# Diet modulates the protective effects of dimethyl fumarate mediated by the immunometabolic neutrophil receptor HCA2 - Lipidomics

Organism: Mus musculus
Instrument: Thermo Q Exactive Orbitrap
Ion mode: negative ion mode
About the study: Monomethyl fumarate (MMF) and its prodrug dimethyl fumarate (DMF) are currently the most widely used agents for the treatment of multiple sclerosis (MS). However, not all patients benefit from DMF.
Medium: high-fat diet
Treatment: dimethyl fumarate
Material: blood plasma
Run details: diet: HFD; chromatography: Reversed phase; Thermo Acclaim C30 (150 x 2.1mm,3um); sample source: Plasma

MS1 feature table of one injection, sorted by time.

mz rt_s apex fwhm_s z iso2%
970.5130 925 7.3e4 10 - -
1038.5000 925 6.0e4 10 - -
888.6155 925 5.1e4 9 - -
950.5245 925 4.7e4 13 - -
840.6145 925 4.0e4 24 - -
814.5538 925 3.6e4 10 - -
311.2023 925 3.5e4 33 - -
910.6574 928 7.2e5 15 1 -
664.5907 928 5.5e5 13 1 -
964.6335 928 5.1e5 13 1 -
1076.8371 928 3.9e5 11 1 -
750.5471 928 3.7e5 13 1 -
618.5846 928 3.4e5 13 1 26
968.7142 928 3.0e5 11 1 -
842.6749 928 2.7e5 13 1 -
882.5794 928 2.4e5 13 1 -
950.5663 928 1.9e5 11 1 -
681.5807 928 1.8e5 13 - -
765.6055 928 1.8e5 11 - -
1032.6206 928 1.6e5 11 1 -
654.5615 928 1.3e5 11 - -
978.6454 928 1.2e5 15 1 -
928.5842 928 1.0e5 11 - -
927.5769 928 9.2e4 11 - -
832.6134 928 8.9e4 50 - -
850.6466 928 8.9e4 13 - -
1100.6088 928 8.6e4 11 - -
1018.5562 928 8.3e4 11 - -
1036.7027 928 8.1e4 9 - -
1064.5578 928 7.4e4 11 - -
1046.6335 928 6.8e4 15 1 -
942.6491 928 6.2e4 20 - -
943.6476 928 6.0e4 18 - -
996.5718 928 4.8e4 11 - -
770.5717 928 3.8e4 24 - -
352.8543 928 3.5e4 33 - -
894.6620 931 4.8e5 21 1 -
866.6298 931 4.0e5 13 1 -
912.6717 931 3.7e5 18 - -
814.6796 931 3.7e5 11 1 -
